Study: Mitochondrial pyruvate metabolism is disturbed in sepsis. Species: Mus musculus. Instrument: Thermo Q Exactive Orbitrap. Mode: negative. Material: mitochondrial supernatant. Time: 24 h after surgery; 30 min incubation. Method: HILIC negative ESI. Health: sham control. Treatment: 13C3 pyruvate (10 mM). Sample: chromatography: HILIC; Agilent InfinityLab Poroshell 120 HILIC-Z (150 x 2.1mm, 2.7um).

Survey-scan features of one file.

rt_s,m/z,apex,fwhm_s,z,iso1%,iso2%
675,100.934,8.1e6,54,-,-,-
677,100.934,7.9e6,3,-,-,-
677,90.019,3.6e6,43,-,-,-
679,147.030,4.5e5,2,-,-,-
683,158.893,4.0e5,4,-,-,-
683,122.025,4.3e6,261,-,-,-
683,155.035,5.2e5,3,-,-,-
683,147.030,4.3e5,5,-,-,-
685,155.035,4.8e5,2,-,-,-
686,205.091,1.4e6,34,-,-,-
687,100.934,7.9e6,3,-,-,-
687,240.124,4.1e5,8,-,-,-
688,100.934,8.5e6,8,-,-,-
688,115.040,4.7e6,21,-,-,-
689,188.093,2.2e6,206,1,10,-
689,147.030,4.8e5,6,-,-,-
689,158.893,3.8e5,22,-,-,-
689,240.048,3.4e5,31,-,-,-
692,155.002,9.7e6,4,-,-,-
692,158.046,1.2e6,109,-,-,-
693,141.015,5.5e5,6,-,-,-
694,100.926,3.2e5,836,-,-,-
695,147.030,4.6e5,5,-,-,-
696,109.029,4.1e5,202,-,-,-
696,99.009,1.7e6,282,-,-,-
696,111.009,1.1e6,589,-,-,-
696,88.004,6.2e5,101,-,-,-
696,240.124,4.3e5,7,-,-,-
696,153.019,3.6e5,36,-,-,-
698,147.030,4.2e5,3,-,-,-
700,147.030,4.6e5,3,-,-,-
700,167.091,3.2e5,263,-,-,-
701,240.124,4.8e5,5,-,-,-
704,170.082,3.6e6,179,-,-,-
704,166.087,3.2e6,1016,-,-,-
704,203.056,3.0e6,65,-,-,-
704,133.051,2.3e6,182,-,-,-
704,142.051,1.9e6,95,-,-,-
704,156.067,1.5e6,62,-,-,-
704,160.061,1.4e6,80,-,-,-
704,168.067,1.1e6,242,-,-,-
704,114.020,8.0e5,128,-,-,-
704,111.045,5.6e5,102,-,-,-
704,240.124,5.2e5,5,-,-,-
704,147.030,4.7e5,7,-,-,-
704,159.122,4.6e5,304,-,-,-
704,224.092,4.2e5,86,-,-,-
704,139.040,3.8e5,113,-,-,-
705,184.061,4.1e6,30,1,9,-
705,120.045,3.0e5,136,-,-,-
706,100.934,8.7e6,13,-,-,-
706,227.053,3.0e5,110,-,-,-
710,100.934,8.6e6,3,-,-,-
710,158.893,3.6e5,4,-,-,-
710,171.086,3.0e5,136,-,-,-
711,189.040,3.3e5,91,-,-,-
712,185.045,9.7e5,120,-,-,-
714,211.022,7.0e5,86,-,-,-
714,197.012,4.0e5,68,-,-,-
714,158.893,3.5e5,20,-,-,-
715,233.102,6.0e5,72,-,-,-
715,101.023,5.0e5,21,-,-,-
715,147.030,4.9e5,8,-,-,-
716,123.045,6.6e5,77,-,-,-
716,353.160,8.7e5,151,-,-,-
716,240.124,5.6e5,16,-,-,-
716,186.002,3.9e5,62,-,-,-
717,432.241,4.0e5,47,-,-,-
718,200.165,2.3e6,110,-,-,-
718,214.071,3.7e5,50,-,-,-
720,201.169,3.3e5,49,-,-,-
721,216.160,3.2e5,145,-,-,-
722,116.035,9.1e5,113,-,-,-
724,246.134,4.2e5,175,-,-,-
724,101.026,4.0e5,5,-,-,-
726,153.056,8.5e5,5,-,-,-
726,214.071,4.8e5,12,-,-,-
726,109.066,3.9e5,44,-,-,-
728,155.002,8.5e6,17,-,-,-
728,126.056,4.9e5,114,-,-,-
728,153.056,8.1e5,7,-,-,-
731,352.156,6.6e6,168,1,7,-
732,218.103,3.8e6,23,1,10,-
732,227.041,7.0e5,124,-,-,-
732,147.030,4.3e5,17,-,-,-
736,100.934,9.2e6,7,-,-,-
736,189.077,1.8e6,68,-,-,-
736,187.061,3.5e6,64,-,-,-
736,147.030,4.4e5,5,-,-,-
737,234.098,2.4e6,44,1,12,-
737,220.082,1.1e6,47,-,-,-
737,225.038,8.9e5,43,-,-,-
738,99.045,1.0e6,98,-,-,-
739,116.921,4.0e6,351,-,-,-
739,141.019,5.1e5,5,-,-,-
740,158.893,3.3e5,7,-,-,-
740,188.064,3.3e5,51,-,-,-
741,87.044,7.6e5,9,-,-,-
741,103.029,4.3e5,52,-,-,-
741,265.030,4.3e5,61,-,-,-
742,152.072,5.4e5,213,-,-,-
742,147.030,4.8e5,4,-,-,-
743,183.027,5.1e6,64,1,7,-
743,147.066,2.0e6,61,-,-,-
743,214.071,4.7e5,29,-,-,-
743,350.162,3.9e5,154,-,-,-
744,141.019,5.4e5,3,-,-,-
745,218.139,8.0e6,198,-,-,-
745,211.058,3.7e5,75,-,-,-
745,139.040,3.5e5,7,-,-,-
745,158.893,3.1e5,5,-,-,-
746,230.103,5.6e5,101,-,-,-
746,112.004,3.4e5,12,-,-,-
747,167.020,3.1e5,129,-,-,-
748,141.019,5.4e5,4,-,-,-
750,147.030,4.3e5,8,-,-,-
751,167.035,3.3e5,77,-,-,-
752,154.015,2.7e6,31,1,6,-
752,114.092,2.4e6,68,-,-,-
752,212.056,6.0e5,49,-,-,-
752,139.040,3.5e5,8,-,-,-
752,147.030,4.3e5,3,-,-,-
752,389.243,4.0e5,31,-,-,-
755,280.158,3.5e5,33,-,-,-
757,147.030,5.0e5,3,-,-,-
757,139.040,3.6e5,5,-,-,-
757,219.143,9.2e5,166,-,-,-
757,158.893,3.4e5,13,-,-,-
759,147.030,4.5e5,3,-,-,-
760,210.077,6.2e5,64,-,-,-
761,113.024,4.4e6,136,1,6,-
761,155.002,9.3e6,24,-,-,-
764,198.077,1.1e6,56,-,-,-
764,118.030,8.1e5,402,-,-,-
764,172.061,4.8e5,209,-,-,-
764,139.040,4.5e5,7,-,-,-
764,140.072,3.4e5,160,-,-,-
764,226.072,3.4e5,64,-,-,-
764,158.893,3.3e5,8,-,-,-
765,157.051,9.2e5,151,-,-,-
765,147.030,6.2e5,5,-,-,-
765,246.170,4.7e5,69,-,-,-
766,158.893,3.3e5,8,-,-,-
766,316.138,5.7e5,48,-,-,-
766,171.030,4.2e5,18,-,-,-
767,144.067,2.6e6,185,-,-,-
767,139.040,5.2e5,2,-,-,-
767,112.040,5.2e5,250,-,-,-
769,139.040,4.6e5,2,-,-,-
770,141.056,2.5e6,3,-,-,-
770,171.030,3.8e5,3,-,-,-
771,115.004,1.1e6,33,-,-,-
771,147.030,6.5e5,6,-,-,-
771,244.082,3.0e5,119,-,-,-
772,130.059,3.8e5,55,-,-,-
773,139.040,4.2e5,4,-,-,-
774,88.048,7.6e6,60,-,-,-
774,147.030,7.9e5,6,-,-,-
774,141.019,3.8e5,3,-,-,-
774,158.893,3.5e5,4,-,-,-
776,240.124,7.6e5,62,-,-,-
776,139.040,3.9e5,3,-,-,-
777,304.175,3.1e5,90,-,-,-
777,302.159,1.0e6,90,-,-,-
778,155.002,8.8e6,31,-,-,-
778,129.056,5.7e6,152,-,-,-
778,256.118,9.6e5,219,1,15,-
778,230.175,8.7e5,145,-,-,-
778,89.049,8.2e5,47,-,-,-
778,228.087,6.0e5,62,-,-,-
778,139.040,5.1e5,4,-,-,-
778,183.033,4.9e5,51,-,-,-
778,243.142,4.6e5,70,-,-,-
778,173.101,4.4e5,176,-,-,-
778,200.056,4.0e5,161,-,-,-
778,169.048,3.6e6,67,-,-,-
778,186.077,1.7e6,147,1,9,-
778,171.030,3.9e5,9,-,-,-
778,174.077,3.3e5,170,-,-,-
780,238.108,1.0e6,89,-,-,-
781,147.030,7.9e5,5,-,-,-
783,242.139,2.9e6,88,-,-,-
783,139.040,4.3e5,8,-,-,-
784,169.017,1.6e6,369,-,-,-
784,254.960,3.7e5,114,-,-,-
785,158.893,3.1e5,5,-,-,-
788,169.050,1.9e6,61,1,9,-
788,83.050,3.7e5,72,-,-,-
788,125.061,1.4e6,119,-,-,-
788,147.030,1.1e6,8,-,-,-
789,128.072,5.6e5,279,-,-,-
791,182.046,4.6e5,36,-,-,-
792,127.040,3.9e6,72,-,-,-
792,171.066,2.9e6,107,-,-,-
792,194.118,3.6e5,165,-,-,-
792,259.165,3.5e5,61,-,-,-
792,154.087,2.2e6,101,-,-,-
794,108.996,1.8e6,269,-,-,-
794,258.206,4.3e5,74,-,-,-
794,171.030,3.5e5,20,-,-,-
